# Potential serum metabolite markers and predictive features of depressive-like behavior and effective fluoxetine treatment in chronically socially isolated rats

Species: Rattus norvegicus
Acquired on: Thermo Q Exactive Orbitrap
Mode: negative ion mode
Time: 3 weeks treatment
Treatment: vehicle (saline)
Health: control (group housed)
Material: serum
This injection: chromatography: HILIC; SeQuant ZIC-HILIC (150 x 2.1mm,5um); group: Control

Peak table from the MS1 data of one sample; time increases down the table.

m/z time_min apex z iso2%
162.021 12.30 1.0e4 - -
92.035 12.35 5.4e5 - -
200.018 12.35 2.1e5 - -
88.041 12.35 1.6e5 - -
222.000 12.35 1.4e5 - -
205.029 12.35 6.2e4 - -
219.099 12.35 5.8e4 - -
289.987 12.35 4.8e4 - -
115.005 12.35 4.1e4 - -
227.011 12.35 3.8e4 - -
136.039 12.35 3.7e4 - -
251.077 12.35 3.6e4 - -
154.013 12.35 2.4e4 - -
231.955 12.35 1.8e4 - -
324.093 12.35 1.3e4 - -
140.011 12.35 1.2e4 - -
72.017 12.35 1.2e4 - -
68.014 12.35 9.0e3 - -
61.988 12.41 2.3e5 - -
387.115 12.41 1.4e5 - -
258.916 12.41 3.7e4 - -
102.029 12.41 3.7e4 - -
384.935 12.41 3.4e4 - -
88.005 12.41 2.4e4 - -
181.073 12.41 1.6e4 - -
153.032 12.41 8.4e3 - -
201.039 12.46 3.1e5 1 -
128.961 12.46 1.2e5 - -
129.977 12.46 9.9e4 - -
89.048 12.46 7.3e4 - -
121.031 12.46 6.9e4 - -
308.099 12.46 5.3e4 1 -
225.056 12.46 3.8e4 - -
300.193 12.46 3.6e4 - -
375.102 12.46 3.3e4 - -
203.018 12.46 3.2e4 - -
452.923 12.46 2.8e4 - -
178.881 12.46 2.7e4 - -
360.974 12.46 1.7e4 - -
233.028 12.46 1.6e4 - -
428.961 12.46 1.6e4 - -
180.901 12.46 1.4e4 - -
299.919 12.46 1.4e4 - -
238.932 12.46 1.2e4 - -
520.910 12.46 1.2e4 - -
172.099 12.46 9.0e3 - -
181.978 12.46 9.0e3 - -
269.088 12.52 2.9e5 - -
174.003 12.52 2.6e5 1 -
162.078 12.52 2.5e5 - -
307.115 12.52 2.4e5 1 -
227.104 12.52 1.6e5 - -
73.971 12.52 1.2e5 - -
215.033 12.52 5.9e4 - -
230.065 12.52 2.8e4 - -
264.109 12.52 2.3e4 - -
295.091 12.52 1.6e4 - -
122.001 12.52 1.6e4 - -
197.023 12.52 1.0e4 - -
118.017 12.52 1.0e4 - -
139.005 12.52 8.5e3 - -
159.104 12.52 8.5e3 - -
146.967 12.57 9.2e4 - -
429.125 12.57 4.5e4 - -
281.108 12.57 3.9e4 - -
111.010 12.57 1.8e4 - -
858.460 12.57 1.8e4 - -
98.908 12.57 1.6e4 - -
119.026 12.57 1.1e4 - -
166.052 12.57 1.1e4 - -
225.050 12.63 2.8e5 - -
400.112 12.63 6.5e4 - -
148.045 12.63 2.8e4 - -
148.920 12.63 1.3e4 - -
185.057 12.68 4.2e5 - -
89.022 12.68 3.3e5 - -
141.068 12.68 8.5e4 - -
378.051 12.68 3.7e4 - -
150.999 12.68 3.0e4 - -
191.057 12.68 2.1e4 - -
112.042 12.68 1.5e4 - -
568.362 12.68 1.2e4 - -
175.087 12.74 4.0e5 - -
132.081 12.74 3.3e5 - -
147.031 12.74 3.0e5 - -
157.063 12.74 3.0e5 - -
133.015 12.74 2.5e5 - -
210.066 12.74 2.4e5 - -
237.084 12.74 2.3e5 - -
149.047 12.74 2.1e5 - -
231.932 12.74 1.8e5 - -
220.094 12.74 1.8e5 - -
175.073 12.74 1.6e5 - -
320.018 12.74 1.6e5 - -
114.057 12.74 1.2e5 - -
310.063 12.74 1.2e5 - -
117.021 12.74 1.1e5 - -
439.153 12.74 1.1e5 - -
264.120 12.74 9.5e4 - -
221.013 12.74 8.7e4 - -
